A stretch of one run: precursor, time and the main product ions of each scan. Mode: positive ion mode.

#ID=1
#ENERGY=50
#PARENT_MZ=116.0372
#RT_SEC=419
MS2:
70.065=999

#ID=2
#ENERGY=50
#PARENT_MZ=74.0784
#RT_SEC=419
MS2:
43.874=16
53.848=15
56.049=256
57.033=124
70.017=15
74.078=999

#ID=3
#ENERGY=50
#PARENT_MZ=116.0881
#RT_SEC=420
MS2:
70.065=999

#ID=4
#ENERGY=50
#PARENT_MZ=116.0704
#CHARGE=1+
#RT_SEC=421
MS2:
70.065=999
116.071=236

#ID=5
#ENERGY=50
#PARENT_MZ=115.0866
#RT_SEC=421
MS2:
70.065=999
115.086=22

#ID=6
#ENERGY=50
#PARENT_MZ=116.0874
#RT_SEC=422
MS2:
70.065=999

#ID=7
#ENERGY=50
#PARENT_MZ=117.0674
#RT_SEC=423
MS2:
70.065=270
71.068=999
72.081=12

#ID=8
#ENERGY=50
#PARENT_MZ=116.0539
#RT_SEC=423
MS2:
70.065=999

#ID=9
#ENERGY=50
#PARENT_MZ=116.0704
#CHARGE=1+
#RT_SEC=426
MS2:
70.065=999
116.070=232

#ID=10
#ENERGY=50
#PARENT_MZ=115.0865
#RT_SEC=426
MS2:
70.065=999
97.076=13
115.086=32

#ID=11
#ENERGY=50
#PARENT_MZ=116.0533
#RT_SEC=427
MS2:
70.065=999

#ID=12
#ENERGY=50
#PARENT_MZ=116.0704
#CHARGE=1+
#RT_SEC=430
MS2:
70.065=999
116.071=223

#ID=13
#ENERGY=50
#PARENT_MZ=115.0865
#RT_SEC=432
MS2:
70.065=999
97.076=16
115.086=38

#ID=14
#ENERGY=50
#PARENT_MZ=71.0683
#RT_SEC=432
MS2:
43.001=8
43.054=7
46.919=8
55.054=33
71.068=999

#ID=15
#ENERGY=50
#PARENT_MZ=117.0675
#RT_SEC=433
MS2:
70.065=286
71.068=999
72.081=32

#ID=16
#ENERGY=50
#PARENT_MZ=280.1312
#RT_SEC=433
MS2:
70.065=999
71.068=375

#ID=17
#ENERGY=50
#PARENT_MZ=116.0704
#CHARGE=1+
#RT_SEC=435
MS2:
70.065=999
116.071=224

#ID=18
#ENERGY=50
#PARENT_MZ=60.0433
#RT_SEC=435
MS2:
42.034=240
43.018=226
43.591=16
44.919=16
47.518=18
49.699=20
54.248=21
60.044=999

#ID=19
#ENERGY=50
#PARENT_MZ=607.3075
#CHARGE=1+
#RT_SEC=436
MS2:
70.065=999
98.014=174
228.411=517
474.453=211

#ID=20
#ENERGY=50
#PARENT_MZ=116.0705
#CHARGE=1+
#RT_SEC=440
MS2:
70.065=999
116.071=229

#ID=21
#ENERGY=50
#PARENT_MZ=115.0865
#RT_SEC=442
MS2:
70.065=999
97.076=12
115.086=54

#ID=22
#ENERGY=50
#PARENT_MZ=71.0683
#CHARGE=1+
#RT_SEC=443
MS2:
40.873=10
55.054=32
71.068=999

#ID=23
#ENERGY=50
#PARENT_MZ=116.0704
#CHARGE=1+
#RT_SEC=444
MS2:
70.065=999
116.071=236

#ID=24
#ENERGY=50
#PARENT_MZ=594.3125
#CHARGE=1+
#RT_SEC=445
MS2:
70.065=999
132.965=140
213.122=323
220.834=137
228.928=151
357.813=140
440.779=148

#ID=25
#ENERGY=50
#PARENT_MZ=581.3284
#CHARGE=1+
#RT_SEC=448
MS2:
70.065=352
84.081=437
85.039=326
136.076=422
275.139=539
292.167=999
295.317=351
355.750=368
469.784=334

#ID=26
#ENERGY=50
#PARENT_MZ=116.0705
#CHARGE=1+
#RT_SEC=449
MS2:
70.065=999
116.070=226

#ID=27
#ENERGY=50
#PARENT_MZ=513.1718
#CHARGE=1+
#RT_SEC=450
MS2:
58.885=94
67.859=98
94.581=105
160.871=99
228.408=999
228.439=201
258.088=101
287.644=102
295.045=358

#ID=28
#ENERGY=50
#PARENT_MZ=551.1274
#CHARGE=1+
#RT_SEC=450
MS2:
193.998=102
251.020=46
295.046=999

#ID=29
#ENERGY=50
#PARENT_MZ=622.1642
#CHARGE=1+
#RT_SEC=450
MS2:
72.920=32
95.022=37
120.108=36
295.048=98
322.058=154
366.083=999

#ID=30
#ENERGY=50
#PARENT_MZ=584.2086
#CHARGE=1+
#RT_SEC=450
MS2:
70.212=116
90.738=117
98.131=112
104.315=123
141.668=118
169.330=117
228.417=999
295.530=121

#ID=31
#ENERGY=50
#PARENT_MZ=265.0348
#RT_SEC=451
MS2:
53.836=66
55.054=82
59.404=57
70.520=75
72.081=491
78.415=76
94.339=65
119.307=63
120.081=999
163.623=69
217.529=63
228.417=783
229.396=76

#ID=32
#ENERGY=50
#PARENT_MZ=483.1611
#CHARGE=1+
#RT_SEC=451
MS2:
52.192=263
58.697=218
91.473=238
113.642=258
228.402=999
228.434=713

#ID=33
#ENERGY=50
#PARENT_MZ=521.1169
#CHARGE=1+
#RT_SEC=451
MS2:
161.874=349
216.238=370
265.036=999
295.044=839

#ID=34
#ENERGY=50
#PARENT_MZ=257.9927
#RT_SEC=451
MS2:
70.065=999
71.068=329
84.081=408
98.061=273
98.096=351
99.100=666
148.098=264
257.992=294

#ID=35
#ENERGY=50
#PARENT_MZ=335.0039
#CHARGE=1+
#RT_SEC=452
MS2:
57.141=142
81.085=144
88.538=131
90.737=123
177.414=134
205.962=305
228.405=999
228.435=396

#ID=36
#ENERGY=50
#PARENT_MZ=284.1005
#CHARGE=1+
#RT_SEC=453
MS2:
51.089=260
65.033=257
94.567=337
122.786=260
128.961=280
208.268=265
228.419=999
256.935=300

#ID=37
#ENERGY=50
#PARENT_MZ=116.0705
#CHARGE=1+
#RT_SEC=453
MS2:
70.065=999
116.071=229

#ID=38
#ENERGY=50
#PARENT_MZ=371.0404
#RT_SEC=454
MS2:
57.743=144
59.418=154
66.292=155
75.569=141
84.081=641
87.693=128
97.436=150
129.102=592
224.481=136
228.408=999
228.439=340
258.145=178

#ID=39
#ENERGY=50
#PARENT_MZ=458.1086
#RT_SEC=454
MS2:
120.081=250
243.917=999
414.088=424
458.114=272

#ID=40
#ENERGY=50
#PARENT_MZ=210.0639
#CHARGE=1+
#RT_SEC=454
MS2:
70.065=999
118.851=566
176.567=714

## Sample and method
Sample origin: Escherichia coli
Acquired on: Thermo Orbitrap Exploris 240
Treatment: untreated growth control
Time: 0 h
Strain: clinical isolate
Material: culture supernatant
Study: Evaluation of in vitro pharmacodynamic drug interactions of ceftazidime-avibactam with tigecycline in ESBL- (extended spectrum beta-lactamase) and carbapenemase producing Escherichia coli
Accession: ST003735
